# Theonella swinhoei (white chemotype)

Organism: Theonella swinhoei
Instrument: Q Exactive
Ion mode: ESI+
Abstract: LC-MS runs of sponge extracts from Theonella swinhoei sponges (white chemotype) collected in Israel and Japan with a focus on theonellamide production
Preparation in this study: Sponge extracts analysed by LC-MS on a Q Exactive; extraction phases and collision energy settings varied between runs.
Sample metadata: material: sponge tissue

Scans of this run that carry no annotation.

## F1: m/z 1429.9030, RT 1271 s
733.4271, 0.031
735.4428, 0.032
957.5781, 0.015
958.5828, 0.009
1145.6708, 0.034
1146.6783, 0.026
1427.9004, 0.166
1429.9109, 1.000

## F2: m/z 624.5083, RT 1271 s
114.0664, 0.272
186.1236, 1.000
187.1274, 0.084
439.3931, 0.175
440.3966, 0.047
519.4286, 0.046
552.2700, 0.076
565.2805, 0.102
578.5046, 0.096
579.5093, 0.057
622.3109, 0.109
624.5101, 0.353

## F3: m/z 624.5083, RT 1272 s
114.0664, 0.289
186.1236, 1.000
187.1273, 0.081
439.3924, 0.150
440.3982, 0.059
552.2706, 0.063
565.2805, 0.053
579.5073, 0.065
624.5104, 0.341

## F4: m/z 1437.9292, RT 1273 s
223.1689, 0.006
495.3279, 0.028
717.4544, 0.050
718.4546, 0.019
743.4684, 0.047
744.4703, 0.017
965.5944, 0.014
966.5952, 0.007
1153.7003, 0.043
1154.7020, 0.027
1155.7048, 0.012
1189.7982, 0.007
1223.7817, 0.011
1224.7853, 0.005
1437.9360, 1.000

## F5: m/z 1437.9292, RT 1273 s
495.3287, 0.041
496.3321, 0.009
717.4541, 0.067
718.4578, 0.029
743.4694, 0.051
744.4700, 0.024
745.4716, 0.008
965.5961, 0.015
966.6022, 0.009
967.6076, 0.007
1153.7013, 0.046
1154.7084, 0.037
1155.7058, 0.017
1189.8004, 0.007
1215.8263, 0.006
1223.7842, 0.009
1224.7820, 0.007
1420.9119, 0.007
1437.9360, 1.000

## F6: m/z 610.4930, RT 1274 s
114.0664, 0.286
172.1078, 0.169
186.1236, 1.000
187.1271, 0.087
425.3773, 0.142
608.4802, 0.057
610.4942, 0.508

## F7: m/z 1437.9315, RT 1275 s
495.3284, 0.059
496.3315, 0.020
699.4545, 0.006
717.4535, 0.095
718.4574, 0.046
719.4669, 0.010
743.4684, 0.074
744.4722, 0.040
745.4736, 0.017
965.5950, 0.022
966.5938, 0.014
967.6064, 0.008
1109.6709, 0.006
1153.7026, 0.049
1154.7057, 0.043
1155.7094, 0.023
1156.7167, 0.013
1189.7977, 0.009
1190.7991, 0.009
1215.8020, 0.007
1223.7720, 0.008
1224.7882, 0.007
1225.7920, 0.007
1420.9296, 0.008
1437.9362, 1.000

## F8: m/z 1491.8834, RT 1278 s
699.4460, 0.045
717.4540, 0.082
1375.9106, 0.051
1376.8899, 0.068
1393.9108, 0.944
1394.9122, 1.000
1395.9148, 0.527
1396.9135, 0.137
1473.8722, 0.161
1474.8779, 0.174
1475.8815, 0.097
1491.8855, 0.402

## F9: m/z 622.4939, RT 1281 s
114.0664, 0.091
186.1237, 0.375
439.3928, 0.058
519.4304, 0.354
520.4335, 0.139
578.5042, 1.000
579.5073, 0.486
580.5101, 0.104

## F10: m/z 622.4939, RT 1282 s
114.0664, 0.137
186.1235, 0.586
439.3926, 0.073
519.4302, 0.361
520.4335, 0.181
578.5038, 1.000
579.5069, 0.482
580.5097, 0.124

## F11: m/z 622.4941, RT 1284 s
114.0665, 0.146
186.1236, 0.571
187.1272, 0.061
439.3936, 0.080
519.4308, 0.399
520.4332, 0.202
521.4365, 0.040
578.5040, 1.000
579.5071, 0.604
580.5105, 0.142
582.4076, 0.093

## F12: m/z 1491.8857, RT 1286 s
699.4456, 0.050
717.4523, 0.084
1109.6738, 0.043
1375.8998, 0.059
1376.9011, 0.071
1393.9111, 0.880
1394.9128, 1.000
1395.9159, 0.547
1396.9174, 0.233
1397.9127, 0.046
1473.8722, 0.130
1474.8749, 0.158
1475.8817, 0.096
1476.8849, 0.043
1491.8878, 0.370

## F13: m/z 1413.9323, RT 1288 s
223.1690, 0.018
495.3281, 0.037
496.3346, 0.005
717.4541, 0.084
718.4595, 0.046
719.4667, 0.060
720.4748, 0.026
721.4619, 0.005
941.6011, 0.019
942.6077, 0.012
1128.6857, 0.017
1129.6993, 0.032
1130.6995, 0.020
1131.7015, 0.006
1187.7438, 0.019
1188.7594, 0.011
1189.7639, 0.013
1190.7875, 0.009
1191.8223, 0.008
1199.7827, 0.005
1411.9246, 0.111
1413.9330, 1.000

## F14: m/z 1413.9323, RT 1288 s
435.2354, 0.008
495.3293, 0.048
496.3372, 0.008
717.4542, 0.068
718.4600, 0.052
719.4667, 0.074
720.4708, 0.040
721.4671, 0.014
941.5984, 0.018
942.6019, 0.007
1128.6888, 0.006
1129.6975, 0.038
1130.6969, 0.008
1131.6984, 0.021
1187.7493, 0.019
1188.7446, 0.016
1189.7811, 0.017
1190.7773, 0.015
1191.7960, 0.006
1199.7784, 0.006
1413.9331, 1.000

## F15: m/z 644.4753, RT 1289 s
89.0602, 0.045
92.1057, 0.084
133.0860, 0.055
184.0729, 0.136
541.4089, 0.060
542.4184, 0.043
557.4078, 0.862
558.4125, 0.420
570.4391, 0.358
571.4397, 0.153
572.2109, 0.050
601.2522, 0.057
644.4762, 1.000

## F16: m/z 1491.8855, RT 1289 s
717.4482, 0.056
1375.9025, 0.056
1376.8950, 0.044
1393.9100, 1.000
1394.9125, 0.847
1395.9138, 0.312
1473.8807, 0.162
1474.8794, 0.164
1475.8844, 0.067
1491.8866, 0.410

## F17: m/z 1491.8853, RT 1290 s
717.4547, 0.072
1375.8907, 0.055
1376.8953, 0.066
1393.9089, 0.935
1394.9110, 1.000
1395.9128, 0.540
1396.9097, 0.138
1473.8813, 0.152
1474.8771, 0.155
1475.8798, 0.088
1491.8846, 0.407

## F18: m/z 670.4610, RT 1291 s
104.1070, 0.159
184.0734, 0.349
567.3967, 0.107
626.4696, 1.000
627.4747, 0.515
628.4684, 0.167

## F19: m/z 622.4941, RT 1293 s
186.1236, 0.076
519.4304, 0.360
520.4336, 0.160
578.5039, 1.000
579.5071, 0.490
580.5099, 0.103

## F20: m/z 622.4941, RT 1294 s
186.1236, 0.118
519.4302, 0.360
520.4335, 0.155
578.5039, 1.000
579.5070, 0.502
580.5099, 0.129

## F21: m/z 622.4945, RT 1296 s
186.1236, 0.138
519.4304, 0.430
520.4334, 0.227
521.4369, 0.048
578.5039, 1.000
579.5071, 0.639
580.5106, 0.158
582.4085, 0.065

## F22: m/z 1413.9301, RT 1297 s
223.1700, 0.030
495.3311, 0.049
717.4524, 0.111
718.4615, 0.051
719.4720, 0.033
1129.6932, 0.039
1411.9219, 0.612
1413.9308, 1.000

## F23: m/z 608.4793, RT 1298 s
104.1072, 0.085
184.0732, 0.302
186.1234, 0.132
505.4155, 0.339
506.4187, 0.120
531.2395, 0.098
564.4882, 1.000
565.4916, 0.418
566.4925, 0.118
591.2614, 0.139
608.4781, 0.081

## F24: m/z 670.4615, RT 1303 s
92.1129, 0.159
104.1072, 0.255
184.0733, 0.277
517.7302, 0.042
567.3993, 0.122
625.4570, 0.044
626.4699, 1.000
627.4733, 0.581
628.4688, 0.139

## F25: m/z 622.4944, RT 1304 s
519.4302, 0.352
520.4333, 0.151
578.5038, 1.000
579.5069, 0.498
580.5098, 0.106

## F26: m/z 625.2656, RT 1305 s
186.1237, 0.129
299.2579, 0.052
519.4305, 0.190
520.4338, 0.359
521.4356, 0.071
578.5040, 0.385
579.5073, 1.000
580.5097, 0.308
581.5133, 0.047
582.4088, 0.108

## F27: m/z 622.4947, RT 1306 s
519.4302, 0.362
520.4336, 0.159
578.5038, 1.000
579.5071, 0.487
580.5104, 0.123

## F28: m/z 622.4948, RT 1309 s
186.1236, 0.046
519.4306, 0.425
520.4333, 0.236
521.4370, 0.050
578.5040, 1.000
579.5073, 0.628
580.5102, 0.166
582.4076, 0.054

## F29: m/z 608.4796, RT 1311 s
104.1074, 0.081
184.0730, 0.384
186.1240, 0.041
505.4155, 0.315
506.4162, 0.128
564.4883, 1.000
565.4892, 0.419
566.4929, 0.048

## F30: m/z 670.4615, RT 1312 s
104.1075, 0.344
124.1326, 0.048
184.0734, 0.264
233.0428, 0.089
239.2351, 0.050
267.0768, 0.053
274.1313, 0.048
281.0037, 0.043
567.3932, 0.219
626.4679, 1.000
627.4745, 0.630
628.4733, 0.253

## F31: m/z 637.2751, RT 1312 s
155.0103, 0.074
184.0732, 0.308
232.9844, 0.046
290.0420, 0.046
300.7329, 0.045
311.2576, 1.000
311.2909, 0.080
312.2613, 0.195
313.2718, 0.267
349.0858, 0.041
533.4479, 0.229
534.4459, 0.101
577.4328, 0.184
578.4417, 0.059
597.2722, 0.070

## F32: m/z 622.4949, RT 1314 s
519.4304, 0.342
520.4336, 0.147
578.5038, 1.000
579.5071, 0.470
580.5104, 0.093

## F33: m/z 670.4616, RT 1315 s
104.1075, 0.081
184.0734, 0.224
567.3975, 0.150
626.4708, 1.000
627.4728, 0.552
628.4722, 0.193

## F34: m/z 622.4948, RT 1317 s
519.4302, 0.353
520.4333, 0.151
578.5039, 1.000
579.5072, 0.478
580.5095, 0.115

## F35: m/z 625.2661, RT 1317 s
92.1050, 0.044
184.0735, 0.041
186.1237, 0.054
299.2566, 0.078
519.4305, 0.177
520.4336, 0.354
521.4372, 0.088
538.2571, 0.049
578.5047, 0.323
579.5071, 1.000
580.5111, 0.277
581.5123, 0.057
582.4061, 0.135
583.4119, 0.042

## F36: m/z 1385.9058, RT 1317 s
115.9753, 0.023
207.2498, 0.023
268.1927, 0.026
421.1414, 0.024
448.4288, 0.026
573.2593, 0.026
691.4423, 0.098
717.4510, 0.042
922.4561, 0.029
1101.6647, 0.035
1270.9800, 0.028
1385.9053, 1.000

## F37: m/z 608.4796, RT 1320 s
184.0732, 0.355
245.2658, 0.040
416.1686, 0.052
505.4135, 0.334
506.4181, 0.179
564.4882, 1.000
565.4918, 0.505
566.4963, 0.054
